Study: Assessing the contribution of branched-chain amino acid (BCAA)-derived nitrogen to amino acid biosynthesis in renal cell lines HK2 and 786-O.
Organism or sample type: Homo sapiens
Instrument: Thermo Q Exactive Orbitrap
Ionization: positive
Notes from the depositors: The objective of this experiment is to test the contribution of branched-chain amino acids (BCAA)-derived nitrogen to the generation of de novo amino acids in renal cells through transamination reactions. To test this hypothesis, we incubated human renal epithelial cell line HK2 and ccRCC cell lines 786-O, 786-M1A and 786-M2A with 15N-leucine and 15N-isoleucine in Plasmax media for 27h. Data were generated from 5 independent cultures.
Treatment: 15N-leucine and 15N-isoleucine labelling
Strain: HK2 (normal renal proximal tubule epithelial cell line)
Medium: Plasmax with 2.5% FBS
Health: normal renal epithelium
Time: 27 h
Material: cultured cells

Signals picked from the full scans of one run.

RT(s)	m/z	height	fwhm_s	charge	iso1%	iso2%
85	740.519	6.0e5	14	1	49	-
85	449.336	5.9e5	14	-	-	-
85	682.428	4.8e5	6	1	58	-
85	733.482	4.7e5	9	2	78	-
85	660.414	4.5e5	6	-	-	-
85	494.171	4.2e5	6	-	-	-
85	436.341	4.2e5	19	-	-	-
85	700.525	4.0e5	14	-	-	-
85	478.176	3.2e5	6	-	-	-
85	572.362	2.6e5	9	-	-	-
85	700.232	2.5e5	6	-	-	-
85	464.373	2.3e5	8	-	-	-
87	697.451	1.2e6	9	2	94	-
87	653.425	1.2e6	9	2	70	-
87	741.476	9.1e5	10	2	74	-
87	438.377	7.8e5	18	1	28	-
87	445.119	7.8e5	9	1	43	-
87	113.132	6.3e5	10	-	-	-
87	375.158	6.0e5	10	-	-	-
87	452.321	6.0e5	10	-	-	-
87	466.373	4.9e5	9	-	-	-
87	667.441	4.8e5	6	-	-	-
87	690.457	4.7e5	9	-	-	-
87	299.257	4.3e5	11	-	-	-
87	689.454	4.1e5	8	-	-	-
87	468.315	4.1e5	6	-	-	-
87	466.337	4.0e5	5	-	-	-
87	253.085	3.9e5	18	-	-	-
87	490.328	3.6e5	6	-	-	-
87	381.168	3.6e5	8	-	-	-
87	298.081	3.5e5	9	-	-	-
87	436.325	3.4e5	8	-	-	-
87	297.241	3.3e5	10	-	-	-
87	623.414	3.3e5	9	-	-	-
87	645.428	3.1e5	8	-	-	-
87	429.371	3.0e5	10	-	-	-
87	510.363	3.0e5	6	-	-	-
87	614.482	3.0e5	11	-	-	-
87	617.395	3.0e5	9	-	-	-
87	584.398	2.9e5	8	-	-	-
87	97.820	2.9e5	8	-	-	-
87	403.126	2.9e5	8	-	-	-
87	638.402	2.6e5	9	-	-	-
87	639.408	2.4e5	8	-	-	-
87	674.429	2.1e5	8	-	-	-
88	716.556	1.3e6	11	1	54	-
88	675.437	1.2e6	10	2	72	-
88	406.137	1.1e6	6	1	29	-
88	631.412	1.0e6	9	2	66	-
88	609.399	1.0e6	8	2	50	-
88	167.033	9.7e5	10	-	-	-
88	424.253	8.9e5	14	-	-	-
88	482.367	8.8e5	9	1	24	-
88	698.463	8.3e5	9	-	-	-
88	408.294	8.2e5	10	-	-	-
88	121.028	7.9e5	11	-	-	-
88	587.385	7.7e5	6	2	67	-
88	407.227	7.7e5	11	-	-	-
88	184.073	7.2e5	11	-	-	-
88	700.571	7.1e5	10	-	-	-
88	364.268	6.9e5	13	-	-	-
88	742.491	6.7e5	8	1	51	-
88	81.506	6.0e5	10	-	-	-
88	526.394	5.7e5	9	-	-	-
88	570.455	5.6e5	10	-	-	-
88	565.372	5.5e5	6	2	45	-
88	81.504	5.4e5	10	-	-	-
88	261.148	5.3e5	10	-	-	-
88	692.556	5.1e5	9	-	-	-
88	422.310	4.9e5	9	-	-	-
88	654.439	4.9e5	9	-	-	-
88	726.498	4.2e5	11	-	-	-
88	690.540	4.1e5	10	-	-	-
88	452.393	3.9e5	11	-	-	-
88	380.336	3.6e5	22	-	-	-
88	669.421	3.1e5	5	-	-	-
88	450.340	3.0e5	9	-	-	-
88	357.148	2.9e5	14	-	-	-
88	490.387	2.9e5	19	-	-	-
88	403.231	2.8e5	5	-	-	-
88	496.419	2.8e5	18	-	-	-
88	480.352	2.7e5	8	-	-	-
88	543.360	2.7e5	8	-	-	-
88	702.501	2.7e5	6	-	-	-
88	681.455	2.0e5	8	-	-	-
89	720.549	1.2e6	11	1	39	-
89	227.200	1.1e6	13	-	-	-
89	742.571	9.8e5	11	1	53	-
89	341.152	7.1e5	21	-	-	-
89	482.404	7.1e5	11	1	32	-
89	526.429	6.3e5	11	-	-	-
89	332.118	6.0e5	8	-	-	-
89	422.346	5.7e5	8	-	-	-
89	378.320	5.7e5	12	-	-	-
89	692.519	5.5e5	10	-	-	-
89	333.262	5.3e5	10	-	-	-
89	728.518	5.3e5	15	1	50	-
89	255.231	5.1e5	9	-	-	-
89	678.468	5.0e5	11	-	-	-
89	378.283	4.1e5	12	-	-	-
